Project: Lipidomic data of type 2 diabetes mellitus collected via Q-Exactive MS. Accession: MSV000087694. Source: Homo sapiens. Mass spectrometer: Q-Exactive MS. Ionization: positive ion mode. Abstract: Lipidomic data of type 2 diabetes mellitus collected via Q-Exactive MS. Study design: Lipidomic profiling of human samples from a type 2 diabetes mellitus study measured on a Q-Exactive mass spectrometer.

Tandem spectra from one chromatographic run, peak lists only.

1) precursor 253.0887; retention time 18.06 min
mz_array = [59.0611, 108.9268, 116.9681, 168.9838, 195.0359, 132.9629, 126.9370, 211.0304, 150.9559, 150.9731, 193.0028, 90.9163, 92.0194]
intensity_array = [100, 68, 52, 47, 45, 16, 10, 6, 4, 4, 3, 3, 2]

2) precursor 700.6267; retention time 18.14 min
mz_array = [143.0160, 89.0060, 55.0187, 413.3078, 115.0214, 683.5985, 161.0265, 73.0290, 414.3113, 71.0863, 57.0706, 431.3200, 105.0008, 85.1016]
intensity_array = [100, 52, 49, 46, 33, 11, 9, 9, 5, 3, 3, 3, 3, 2]

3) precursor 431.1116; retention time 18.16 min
mz_array = [195.0359, 116.9681, 237.0826, 134.9786, 92.0206, 152.9887, 196.0394]
intensity_array = [100, 97, 66, 7, 2, 2, 2]

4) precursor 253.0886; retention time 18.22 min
mz_array = [59.0611, 108.9267, 116.9680, 195.0359, 168.9837, 132.9628, 126.9370, 211.0307, 193.0027, 150.9556, 150.9734, 90.9163, 92.0190]
intensity_array = [100, 68, 56, 49, 47, 19, 13, 6, 4, 4, 3, 3, 3]

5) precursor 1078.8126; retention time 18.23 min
mz_array = [184.0730, 195.0358, 116.9681, 86.0969, 124.9998, 185.0770, 98.9846]
intensity_array = [100, 48, 39, 17, 12, 4, 3]

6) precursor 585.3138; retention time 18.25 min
mz_array = [195.0359, 116.9681, 92.0214, 73.0289, 89.0600, 332.7745]
intensity_array = [100, 71, 13, 4, 4, 2]

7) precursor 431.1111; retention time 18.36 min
mz_array = [195.0359, 116.9681, 237.0825, 134.9785, 152.9886, 196.0394, 238.0864]
intensity_array = [100, 94, 76, 6, 3, 2, 2]

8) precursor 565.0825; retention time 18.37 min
mz_array = [195.0358, 371.0536, 116.9681, 329.0069, 268.9490, 310.9962, 118.9838, 372.0575, 184.8555, 159.0148, 353.0435, 134.9780, 192.8971, 196.0394]
intensity_array = [100, 74, 65, 8, 7, 5, 4, 4, 4, 3, 3, 3, 2, 2]

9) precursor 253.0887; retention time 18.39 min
mz_array = [59.0611, 108.9267, 168.9837, 116.9680, 195.0359, 132.9628, 126.9370, 211.0304, 150.9550, 150.9734, 193.0025, 90.9165]
intensity_array = [100, 77, 58, 55, 50, 21, 13, 7, 5, 4, 4, 2]

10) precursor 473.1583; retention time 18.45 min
mz_array = [116.9681, 195.0359, 237.0826, 134.9785, 92.0205, 152.9891, 238.0853]
intensity_array = [100, 96, 75, 8, 5, 4, 3]

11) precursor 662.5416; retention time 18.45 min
mz_array = [195.0359, 116.9681, 495.2657, 468.5138, 296.3310, 607.3924, 439.2027, 324.3618, 383.1416, 327.0779, 57.0706, 551.3265, 369.3507, 71.0862]
intensity_array = [100, 56, 13, 11, 8, 7, 7, 7, 6, 6, 4, 3, 3, 2]

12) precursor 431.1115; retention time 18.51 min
mz_array = [116.9681, 195.0359, 237.0826, 134.9785, 152.9891, 238.0853, 196.0393]
intensity_array = [100, 98, 73, 7, 4, 3, 3]

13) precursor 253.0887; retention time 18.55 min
mz_array = [59.0611, 108.9268, 116.9681, 195.0359, 168.9837, 132.9628, 126.9369, 92.0233, 211.0311, 193.0023, 90.9162, 134.9787, 150.9552, 150.9730]
intensity_array = [100, 53, 49, 43, 41, 12, 9, 5, 4, 3, 3, 3, 3, 3]

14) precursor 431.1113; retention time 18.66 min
mz_array = [195.0358, 116.9680, 237.0824, 134.9782, 152.9889, 238.0852, 196.0392]
intensity_array = [100, 97, 84, 5, 4, 4, 3]

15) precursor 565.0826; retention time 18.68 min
mz_array = [195.0358, 371.0538, 116.9681, 329.0064, 310.9964, 268.9491, 118.9838, 159.0149, 372.0567, 184.8555, 353.0425, 134.9786, 196.0397, 192.8976]
intensity_array = [100, 62, 59, 10, 8, 7, 4, 4, 3, 3, 3, 3, 3, 2]

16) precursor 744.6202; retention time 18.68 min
mz_array = [550.5914, 195.0359, 116.9681, 551.5950, 282.3150, 58.0659, 57.0706, 296.3307, 134.9784, 71.0862, 152.9886, 92.0220, 196.0394]
intensity_array = [100, 95, 71, 15, 7, 5, 4, 4, 3, 3, 3, 2, 2]

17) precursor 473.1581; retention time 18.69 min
mz_array = [195.0359, 116.9680, 237.0824, 134.9782, 238.0866, 152.9890, 196.0385]
intensity_array = [100, 98, 82, 8, 4, 4, 2]

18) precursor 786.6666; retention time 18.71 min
mz_array = [184.0730, 195.0357, 237.0823, 116.9680, 86.0969, 124.9996, 185.0770, 60.0814]
intensity_array = [100, 42, 36, 30, 15, 10, 3, 2]

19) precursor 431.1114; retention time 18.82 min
mz_array = [195.0359, 116.9681, 237.0825, 134.9784, 152.9889, 196.0397, 238.0857]
intensity_array = [100, 93, 74, 7, 3, 2, 2]

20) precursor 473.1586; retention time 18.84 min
mz_array = [195.0358, 116.9681, 237.0825, 134.9787, 92.0249, 92.0184, 238.0859, 152.9889, 196.0397]
intensity_array = [100, 99, 86, 7, 4, 4, 4, 3, 3]

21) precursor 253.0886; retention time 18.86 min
mz_array = [59.0611, 108.9268, 116.9681, 195.0359, 168.9838, 132.9630, 126.9370, 211.0307, 150.9556, 193.0025, 150.9740, 134.9787]
intensity_array = [100, 58, 52, 45, 44, 14, 10, 5, 3, 3, 2, 2]

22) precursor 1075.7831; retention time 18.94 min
mz_array = [881.7551, 217.0176, 882.7587, 97.9746, 599.5034, 577.5172, 625.5197, 95.0860, 81.0706]
intensity_array = [100, 49, 18, 4, 4, 3, 3, 3, 2]

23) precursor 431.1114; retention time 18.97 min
mz_array = [195.0358, 116.9680, 237.0825, 134.9783, 152.9888, 196.0392]
intensity_array = [100, 86, 67, 6, 4, 2]

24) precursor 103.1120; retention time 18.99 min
mz_array = [61.0291, 74.0970, 53.0030, 60.0452, 58.0659, 60.0532, 59.0500, 67.9902, 60.0815, 72.0814, 92.0224, 84.0811, 53.9982, 75.1002]
intensity_array = [100, 45, 44, 26, 22, 21, 17, 8, 5, 5, 4, 3, 3, 3]

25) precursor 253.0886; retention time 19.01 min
mz_array = [108.9267, 59.0611, 168.9838, 116.9681, 195.0359, 132.9628, 126.9370, 211.0306, 150.9554, 150.9730, 90.9163, 193.0022, 134.9783, 193.0205]
intensity_array = [100, 98, 72, 50, 43, 24, 16, 9, 5, 5, 4, 3, 3, 2]

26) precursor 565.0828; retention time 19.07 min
mz_array = [195.0358, 371.0536, 116.9680, 329.0067, 268.9489, 310.9962, 372.0568, 118.9835, 159.0145, 184.8560, 196.0385, 134.9784, 161.0300, 192.8975]
intensity_array = [100, 77, 66, 11, 7, 6, 4, 4, 3, 3, 3, 3, 2, 2]

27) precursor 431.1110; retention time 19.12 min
mz_array = [195.0359, 116.9681, 237.0826, 134.9784, 152.9891, 238.0853, 194.0529, 196.0394]
intensity_array = [100, 81, 65, 5, 3, 2, 2, 2]

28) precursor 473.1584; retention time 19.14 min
mz_array = [195.0359, 116.9681, 237.0825, 134.9786, 92.0204, 152.9891, 238.0863, 196.0395]
intensity_array = [100, 89, 74, 8, 4, 3, 3, 2]

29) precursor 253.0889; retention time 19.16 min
mz_array = [108.9268, 59.0612, 168.9838, 116.9681, 195.0359, 132.9628, 126.9371, 211.0307, 150.9734, 90.9164, 150.9560, 193.0030]
intensity_array = [100, 78, 73, 48, 35, 23, 15, 9, 5, 4, 4, 3]

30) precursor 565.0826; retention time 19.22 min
mz_array = [195.0359, 371.0537, 116.9681, 329.0064, 268.9491, 310.9966, 118.9838, 184.8557, 353.0443, 372.0571, 159.0146, 192.8979, 134.9783, 196.0388]
intensity_array = [100, 66, 63, 10, 6, 5, 4, 4, 3, 3, 3, 3, 3, 2]
